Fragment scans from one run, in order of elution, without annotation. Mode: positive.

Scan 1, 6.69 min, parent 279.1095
-----
79.0531,29.2
93.0704,23.2
97.0273,100.0
105.0688,25.4
107.0849,23.7
117.0715,26.4
119.0842,34.4
143.0856,25.0
146.0720,33.9
147.0797,52.8
159.1185,23.8
169.1010,47.9
173.0941,23.7
197.0981,44.6
-----

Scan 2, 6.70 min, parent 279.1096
-----
97.0276,100.0
105.0698,30.1
117.0706,29.3
119.0844,30.8
145.0625,25.4
146.0744,29.7
147.0792,44.7
159.0800,23.7
159.1110,28.0
163.0742,26.4
169.1032,55.5
187.1109,28.6
197.0977,39.2
215.1064,29.6
-----

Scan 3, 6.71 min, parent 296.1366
-----
97.0276,100.0
133.0638,26.9
135.0838,29.5
145.0651,22.7
146.0711,55.3
147.0802,37.3
163.0740,40.5
165.0883,31.5
169.0989,47.5
187.1096,29.5
197.0959,55.6
215.1097,39.4
243.1010,75.0
261.1068,27.0
-----

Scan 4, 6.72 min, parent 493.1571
-----
177.0555,100.0
178.0589,10.4
339.1083,25.4
340.1129,8.9
-----

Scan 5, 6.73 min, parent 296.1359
-----
97.0275,100.0
119.0848,21.1
137.0591,27.9
146.0734,37.8
147.0787,28.8
149.0588,19.1
163.0777,26.8
169.1024,44.6
187.1120,20.4
197.0960,54.6
215.1078,53.2
225.0924,33.3
243.1012,43.7
261.1091,25.3
-----

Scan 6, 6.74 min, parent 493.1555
-----
145.0278,4.1
177.0542,100.0
178.0577,12.1
339.1060,29.5
340.1131,4.9
-----

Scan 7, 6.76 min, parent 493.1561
-----
131.0509,8.0
165.0562,4.2
177.0543,100.0
178.0565,12.3
321.0857,4.2
339.1040,26.2
340.1065,6.6
-----

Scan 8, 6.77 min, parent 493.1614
-----
131.0497,8.8
165.0532,3.2
177.0550,100.0
178.0565,11.1
195.0650,3.1
339.1063,26.8
340.1016,3.3
-----

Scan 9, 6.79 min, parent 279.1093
-----
91.0556,34.1
97.0283,100.0
105.0703,35.3
119.0849,39.7
121.0648,22.4
133.0644,21.6
145.0647,23.3
146.0729,54.4
147.0802,40.5
159.0814,21.5
159.1162,23.8
169.0999,55.9
197.0957,40.5
215.1081,27.2
-----

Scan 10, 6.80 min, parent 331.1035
-----
81.0688,7.7
91.0545,11.3
97.0298,5.7
103.0546,12.9
109.0658,11.4
119.0498,10.2
123.0514,7.6
131.0496,100.0
132.0534,13.2
137.0543,11.9
147.0483,4.1
163.1122,4.1
165.0723,6.8
165.1073,6.7
-----

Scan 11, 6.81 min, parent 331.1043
-----
67.0709,3.9
79.0538,4.9
81.0707,7.9
91.0564,7.5
103.0532,17.9
109.0626,11.5
119.0565,4.9
123.1212,3.5
131.0491,100.0
132.0555,7.1
137.0632,10.7
149.0583,5.6
163.0250,3.4
165.0611,10.6
-----

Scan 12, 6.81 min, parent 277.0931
-----
69.0328,25.4
91.0551,28.7
97.0284,100.0
105.0689,41.2
119.0853,26.7
131.0849,21.3
146.0718,35.9
147.0805,40.6
157.0998,25.2
163.0736,22.8
169.1019,51.8
187.1083,29.1
197.0944,33.5
215.1065,25.2
-----

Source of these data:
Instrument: micrOTOF-Q II
Run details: run type: pooled QC
Dataset: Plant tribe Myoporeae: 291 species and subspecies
